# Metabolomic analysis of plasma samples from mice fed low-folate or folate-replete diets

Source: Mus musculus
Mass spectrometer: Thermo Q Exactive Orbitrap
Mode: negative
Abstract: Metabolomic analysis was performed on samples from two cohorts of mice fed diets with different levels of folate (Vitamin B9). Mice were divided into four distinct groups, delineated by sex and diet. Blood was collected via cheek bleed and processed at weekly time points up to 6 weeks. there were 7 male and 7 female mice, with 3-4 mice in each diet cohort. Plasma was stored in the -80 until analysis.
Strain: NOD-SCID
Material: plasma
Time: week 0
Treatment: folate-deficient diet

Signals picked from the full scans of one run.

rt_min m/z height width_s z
2.51 219.170 4.2e4 12 -
2.52 188.003 4.8e4 13 -
2.54 93.019 6.2e4 13 -
2.54 106.041 5.2e4 200 -
2.54 113.061 4.8e4 60 -
2.54 294.766 4.1e4 7 -
2.54 738.512 4.1e4 42 -
2.56 227.998 9.9e4 9 -
2.56 74.991 9.2e4 22 -
2.56 150.056 4.7e4 32 -
2.58 92.022 5.4e4 22 -
2.58 243.180 5.4e4 12 -
2.58 444.160 4.6e4 26 -
2.60 322.048 7.2e4 14 -
2.62 253.051 3.5e5 15 1
2.62 125.061 9.4e4 29 -
2.62 192.064 7.7e4 22 -
2.62 93.001 5.9e4 12 -
2.62 500.310 5.9e4 12 -
2.62 393.266 5.2e4 24 -
2.62 245.103 4.5e4 27 -
2.62 269.103 4.4e4 78 -
2.64 92.984 2.8e5 32 -
2.64 212.003 1.0e5 9 -
2.64 132.075 8.4e4 21 -
2.64 199.062 4.1e4 65 -
2.66 202.018 2.5e5 9 -
2.66 187.062 2.1e5 23 -
2.66 147.045 1.4e5 20 -
2.66 296.134 1.3e5 21 -
2.66 143.072 1.1e5 78 -
2.66 119.050 7.8e4 22 -
2.68 249.023 4.6e5 11 1
2.68 171.067 1.2e5 47 -
2.68 169.834 5.3e4 16 -
2.68 235.122 4.8e4 134 -
2.70 253.018 2.0e5 9 -
2.70 125.900 1.8e5 13 -
2.70 220.065 8.9e4 28 -
2.72 98.025 2.0e5 11 -
2.72 181.992 1.8e5 11 -
2.72 366.033 1.2e5 14 -
2.72 248.006 8.1e4 9 -
2.72 148.041 7.9e4 11 -
2.72 395.993 6.8e4 15 -
2.72 167.837 5.6e4 20 -
2.74 204.125 1.8e5 17 -
2.74 74.025 1.6e5 29 -
2.74 402.103 7.3e4 23 -
2.76 291.001 6.4e4 7 -
2.76 230.997 4.3e4 11 -
2.78 173.987 3.1e5 8 -
2.78 273.065 1.1e5 17 -
2.78 219.045 5.7e4 16 -
2.80 247.029 1.5e5 9 -
2.80 433.115 9.6e4 42 -
2.80 94.982 6.3e4 47 -
2.80 364.141 5.5e4 40 -
2.82 194.050 4.4e4 18 -
2.84 213.976 5.8e4 18 -
2.84 213.186 4.1e4 94 -
2.90 189.986 2.1e5 9 -
2.94 337.039 4.2e5 27 1
2.94 241.120 8.2e4 33 -
2.94 233.104 8.0e4 42 -
2.94 147.067 5.6e4 27 -
2.94 91.066 5.4e4 61 -
2.94 145.087 4.1e4 88 -
2.96 214.085 2.4e5 11 2
2.96 154.088 7.1e4 200 -
2.96 127.040 5.5e4 39 -
2.96 215.998 4.8e4 8 -
2.96 209.046 4.7e4 19 -
2.98 279.996 4.3e5 11 -
2.98 249.088 1.5e5 25 -
2.98 157.051 1.3e5 38 -
2.98 113.036 7.0e4 11 -
2.98 133.087 6.2e4 40 -
2.98 400.199 4.4e4 14 -
3.00 429.178 4.1e5 13 1
3.00 100.946 3.3e5 8 -
3.00 208.056 1.1e5 30 2
3.00 241.083 9.3e4 12 -
3.02 121.041 3.8e5 11 1
3.02 156.067 2.6e5 26 -
3.02 188.093 2.1e5 26 -
3.02 142.051 7.3e4 28 -
3.02 328.123 5.8e4 11 -
3.02 325.141 4.8e4 17 -
3.04 238.969 3.5e5 11 -
3.04 134.061 9.7e4 18 -
3.04 244.029 9.1e4 11 -
3.04 286.039 6.5e4 11 -
3.04 240.965 4.4e4 6 -
3.05 201.114 3.6e5 25 -
3.05 249.008 1.9e5 9 -
3.05 148.044 7.1e4 15 -
3.05 255.161 5.6e4 38 -
3.05 415.162 4.1e4 36 -
3.05 198.069 4.1e4 17 -
3.07 144.046 3.5e5 17 -
3.07 287.151 4.0e4 83 -
3.09 188.036 4.5e5 14 1
3.09 133.992 7.0e4 9 -
3.09 273.092 5.6e4 35 -
3.09 275.104 4.9e4 18 -
3.11 149.028 1.4e5 15 -
3.11 192.982 1.3e5 9 -
3.11 247.119 8.6e4 34 -
3.11 189.077 5.0e4 43 -
3.11 142.958 4.5e4 9 -
3.13 162.903 2.0e5 8 -
3.13 164.900 1.4e5 8 -
3.13 213.034 6.4e4 13 -
3.13 591.086 5.6e4 17 -
3.15 218.094 1.2e5 18 -
3.15 319.141 1.1e5 24 -
3.15 194.906 9.9e4 69 -
3.15 348.131 4.6e4 28 -
3.15 156.997 4.5e4 9 -
3.17 263.060 1.6e5 18 1
3.17 321.148 8.7e4 21 -
3.17 232.029 5.8e4 13 -
3.17 439.102 5.0e4 23 -
3.19 178.055 6.5e4 10 -
3.21 151.052 3.2e5 12 1
3.21 285.171 1.4e5 31 1
3.21 632.329 5.6e4 39 -
3.21 203.998 5.6e4 13 -
3.21 419.059 4.3e4 17 -
3.23 252.088 1.4e5 20 1
3.23 218.046 6.9e4 13 -
3.23 156.046 6.1e4 13 -
3.23 252.037 4.8e4 23 -
3.23 351.158 4.0e4 31 -
3.25 259.046 1.1e5 14 -
3.27 131.035 6.8e4 26 -
3.29 447.094 3.9e5 25 1
3.29 125.900 2.0e5 84 -
3.29 260.151 1.3e5 33 -
3.29 459.094 5.0e4 32 -
3.29 350.005 4.1e4 19 -
3.31 227.104 2.0e5 33 -
3.31 203.869 8.9e4 47 -
3.33 128.036 2.5e5 26 -
3.33 229.039 2.4e5 15 -
3.33 205.868 8.5e4 67 -
3.33 113.036 6.7e4 13 -
3.33 251.114 5.2e4 34 -
3.35 99.009 1.8e5 21 -
3.35 186.078 1.0e5 29 -
3.35 245.013 6.0e4 12 -
3.37 204.982 4.9e5 11 1
3.37 283.802 4.8e4 32 -
3.39 144.067 5.3e5 23 1
3.39 152.987 5.4e4 10 -
3.39 199.019 4.7e4 17 -
3.41 199.000 4.9e4 187 -
3.41 149.010 4.0e4 149 -
3.43 195.067 9.8e4 18 -
3.43 174.056 9.1e4 13 -
3.47 445.079 1.7e5 25 1
3.47 376.017 1.2e5 14 1
3.47 250.072 7.0e4 17 -
3.47 239.998 6.8e4 12 -
3.47 96.960 5.1e4 11 -
3.47 169.000 4.4e4 18 -
3.51 277.120 9.6e4 33 -
3.51 285.146 5.5e4 39 -
3.53 208.066 5.1e4 20 -
3.55 231.078 4.9e5 19 1
3.55 386.062 1.5e5 27 -
3.55 129.031 1.5e5 11 -
3.55 261.088 1.3e5 26 -
3.55 193.051 1.2e5 20 -
3.55 139.077 7.2e4 14 -
3.55 125.025 6.9e4 21 -
3.55 152.047 4.5e4 26 -
3.57 183.067 4.4e5 12 1
3.57 477.177 1.0e5 33 -
3.57 284.089 1.0e5 17 -
3.57 138.056 7.1e4 27 -
3.57 237.092 6.1e4 38 -
3.61 387.070 4.8e5 26 1
3.61 341.064 1.5e5 54 1
3.61 227.068 7.9e4 17 -
3.61 356.100 5.2e4 29 -
3.63 220.977 1.3e5 11 -
3.63 173.046 1.0e5 58 -
3.63 145.051 8.0e4 36 -
3.65 455.070 1.3e5 23 -
3.67 180.034 3.5e5 18 1
3.67 199.997 1.9e5 18 -
3.67 121.066 1.2e5 16 -
3.67 142.051 8.8e4 24 -
3.67 93.046 8.4e4 17 -
3.67 415.198 7.7e4 25 -
3.67 264.001 6.8e4 13 -
3.67 82.030 4.2e4 32 -
3.69 193.062 2.1e5 17 1
3.69 255.089 1.4e5 24 1
3.69 119.050 7.9e4 17 -
3.71 73.041 6.3e4 17 -
3.71 358.199 4.2e4 43 -
3.73 147.067 3.1e5 21 1
3.73 233.013 2.0e5 21 -
3.73 297.146 9.9e4 30 -
3.73 243.124 4.7e4 48 -
3.75 218.997 3.7e5 13 1
3.75 145.026 2.4e5 16 -
3.75 283.083 1.1e5 23 -
3.75 159.067 5.9e4 30 -
3.75 161.082 5.8e4 24 -
3.75 151.007 5.8e4 14 -
3.75 183.013 4.0e4 20 -
3.77 203.998 2.5e5 12 -
3.77 227.998 1.2e5 14 -
3.77 284.126 6.1e4 45 -
3.77 114.020 4.6e4 11 -
3.79 133.992 3.7e5 12 -
3.79 203.002 2.2e5 12 -
3.79 335.136 1.5e5 33 -
3.79 213.013 4.5e4 21 -
3.81 431.099 5.7e4 25 -
3.81 126.056 4.0e4 161 -
3.83 177.023 1.7e5 16 -
3.83 243.135 1.0e5 51 -
3.85 190.051 1.2e5 19 -
3.85 238.022 8.5e4 33 -
3.85 309.146 6.2e4 40 -
3.89 262.048 1.1e5 20 -
3.89 403.198 9.6e4 39 -
3.91 229.120 2.8e5 34 -
3.91 200.003 9.1e4 14 -
3.91 378.033 7.0e4 12 -
3.91 257.140 4.2e4 63 -
3.93 172.062 7.3e4 76 -
3.93 263.040 5.0e4 18 -
3.95 202.019 6.0e4 11 -
3.97 169.015 4.8e4 14 -
3.97 142.066 4.2e4 18 -
3.99 252.088 8.1e4 22 -
3.99 143.046 7.3e4 14 -
4.01 145.015 4.9e4 16 -
4.03 251.079 1.7e5 18 -
4.03 158.061 1.5e5 15 -
4.03 172.098 9.9e4 30 -
4.03 226.049 8.7e4 15 -
4.03 212.036 4.4e4 11 -
4.05 212.013 2.9e5 7 -
4.05 211.989 1.6e5 13 -
4.05 559.120 9.8e4 14 1
4.05 212.087 9.8e4 6 -
4.05 613.222 9.7e4 15 1
4.05 442.130 9.6e4 9 -
4.05 656.179 7.0e4 13 -
4.05 385.968 6.4e4 15 -
4.05 186.056 6.2e4 15 -
4.05 211.967 5.6e4 12 -
4.05 439.059 4.2e4 8 -
4.07 446.995 3.5e5 9 1
4.07 213.002 2.3e5 14 -
4.07 131.038 5.5e4 8 -
4.07 273.977 5.0e4 15 -
4.07 136.041 4.9e4 26 -
4.07 96.985 4.1e4 111 -
4.09 79.957 5.0e5 14 -
4.09 233.985 2.4e5 14 -
4.09 220.061 1.8e5 19 1
4.09 423.091 1.8e5 14 -
4.09 132.045 1.7e5 15 -
4.09 116.051 8.1e4 20 -
4.09 462.969 7.5e4 7 -
4.09 173.998 7.2e4 19 -
4.09 507.953 7.1e4 12 -
4.09 94.982 6.7e4 19 -
4.09 472.140 6.5e4 18 -
4.09 631.178 5.9e4 14 -
4.09 130.066 4.2e4 9 -
4.11 349.003 3.7e5 16 1
4.11 463.946 1.1e5 15 1
4.11 295.131 9.6e4 53 -
4.11 185.119 4.2e4 34 -
4.12 136.992 2.1e5 15 -
4.12 195.114 1.2e5 26 -
4.12 211.986 8.8e4 12 -
4.12 135.945 6.9e4 156 -
4.14 107.050 2.6e5 17 1
4.16 115.040 4.2e5 24 -
4.16 201.018 5.4e4 13 -
4.16 180.067 5.0e4 27 -
4.16 106.043 4.9e4 19 -
4.16 301.093 4.9e4 21 -
4.16 300.100 4.7e4 36 -
4.20 148.907 2.4e5 5 -
4.20 433.115 6.9e4 34 -
4.20 217.099 5.5e4 22 -
4.20 197.046 5.1e4 18 -
4.22 166.058 7.5e4 12 -
4.22 346.109 5.2e4 40 -
4.22 159.030 4.6e4 15 -
4.22 390.124 4.3e4 14 -
4.24 353.001 1.2e5 13 -
4.24 158.046 8.8e4 24 -
4.24 428.114 4.3e4 21 -
4.26 207.088 2.0e5 19 -
4.26 443.168 1.3e5 51 1
4.26 128.942 7.0e4 11 -
4.28 208.029 8.6e4 18 -
4.28 271.130 7.1e4 23 -
4.28 225.088 6.1e4 25 -
4.30 188.093 4.0e5 30 1
4.30 178.881 2.2e5 10 -
4.30 333.008 1.7e5 12 1
4.30 180.879 9.9e4 10 -
4.30 259.130 9.5e4 27 -
4.30 111.009 6.5e4 17 -
4.30 430.087 4.5e4 31 -
4.30 210.089 4.3e4 43 -
4.32 153.020 2.8e5 12 -
4.32 104.044 1.9e5 19 1
4.32 400.210 1.1e5 20 1
4.32 162.023 6.8e4 26 -
4.32 222.992 4.0e4 17 -
4.34 309.099 4.0e4 23 -
4.36 112.041 3.6e5 21 1
4.36 230.997 1.7e5 8 -
4.36 75.009 6.3e4 29 -
4.38 200.003 3.5e5 13 1
4.38 163.040 2.9e5 13 -
4.38 137.036 1.4e5 18 -
4.38 298.914 8.8e4 157 -
4.38 341.089 8.1e4 44 -
4.38 335.024 5.2e4 11 -
4.40 144.046 3.2e5 18 -
4.40 188.036 3.0e5 18 1
4.40 429.084 1.9e5 30 -
4.40 188.987 1.2e5 11 -
4.40 131.072 1.0e5 39 -
4.40 187.062 1.0e5 39 -
4.40 158.083 9.1e4 27 -
4.40 229.145 9.1e4 55 -
4.40 293.117 4.4e4 47 -
4.42 303.073 2.8e5 30 -
4.42 280.903 6.5e4 50 -
4.42 134.047 4.8e4 166 -
4.42 319.068 4.5e4 19 -
4.42 186.078 4.1e4 37 -
4.44 269.078 3.6e5 7 1
4.44 220.937 6.4e4 118 -
4.46 151.007 3.5e5 19 1
4.46 174.078 1.9e5 45 -
4.46 197.155 5.8e4 31 -
4.48 130.051 3.0e5 52 -
4.48 276.932 9.8e4 95 -
4.48 78.986 6.2e4 18 -
4.48 457.184 4.5e4 49 -
4.50 223.076 6.1e4 45 -
4.50 320.896 4.5e4 49 -
4.50 264.092 4.1e4 33 -
4.52 216.107 7.8e4 32 -
4.52 160.062 5.2e4 29 -
4.52 304.076 4.3e4 31 -
4.54 219.088 1.3e5 31 -
4.54 243.099 1.1e5 32 -
4.54 119.050 1.1e5 26 -
4.54 221.094 7.6e4 37 -
4.56 358.881 5.7e4 38 -
4.60 185.013 4.2e5 16 1
4.62 202.073 2.8e5 23 -
4.64 195.034 2.1e5 20 -
4.64 256.156 1.3e5 16 1
4.64 112.972 4.8e4 11 -
4.68 164.058 7.1e4 13 -
4.68 270.110 4.3e4 65 -
4.68 146.083 4.1e4 34 -
4.70 73.030 1.6e5 27 -
4.72 115.071 4.6e5 13 -
4.72 155.002 4.8e4 18 -
4.74 99.009 7.8e4 19 -
4.76 117.019 1.9e5 27 -
4.76 322.078 8.7e4 29 -
4.76 177.041 7.4e4 20 -
4.76 144.031 4.3e4 23 -
4.78 224.057 1.0e5 30 -
4.78 117.056 7.5e4 44 -
4.78 145.051 6.2e4 33 -
4.80 222.992 3.0e5 14 -
4.80 258.921 2.4e5 167 -
4.80 400.055 1.6e5 29 -
4.80 392.069 8.3e4 27 -
4.80 110.036 7.0e4 18 -
4.80 273.029 4.5e4 17 -
4.82 129.020 2.0e5 20 -
4.82 221.031 1.5e5 21 -
4.82 346.098 4.1e4 42 -
4.84 149.046 4.9e4 25 -
4.86 180.016 5.1e4 19 -
4.86 194.046 4.1e4 25 -
4.88 88.041 6.3e4 45 -
